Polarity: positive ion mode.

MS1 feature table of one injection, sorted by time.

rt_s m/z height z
1038 399.299 3.6e1 -
1038 146.982 3.4e1 -
1038 616.428 3.0e1 -
1038 533.441 2.9e1 -
1038 634.825 2.3e1 -
1038 472.448 1.5e1 -
1038 124.087 1.3e1 -
1038 365.876 1.2e1 -
1039 619.555 6.5e1 -
1039 679.641 4.7e1 -
1039 627.508 3.7e1 -
1039 486.468 2.0e1 -
1039 834.656 1.7e1 -
1039 536.481 6.1e1 -
1039 623.407 5.4e1 -
1039 707.631 5.1e1 -
1039 601.495 4.9e1 -
1039 655.544 4.7e1 -
1039 469.898 3.9e1 -
1039 711.596 3.2e1 -
1039 505.408 2.0e1 -
1039 476.397 1.1e1 -
1040 680.653 5.1e1 -
1040 712.616 3.8e1 -
1040 585.475 3.5e1 -
1040 494.431 3.2e1 -
1040 102.094 2.7e1 -
1040 614.511 6.0e1 -
1040 560.476 5.5e1 -
1040 553.512 4.7e1 -
1040 558.466 2.9e1 -
1040 498.879 2.7e1 -
1040 723.603 2.7e1 -
1040 811.446 2.4e1 -
1040 478.413 2.3e1 -
1040 673.833 2.3e1 -
1040 743.661 1.7e1 -
1041 617.526 6.6e1 -
1041 631.527 6.4e1 -
1041 718.646 5.2e1 -
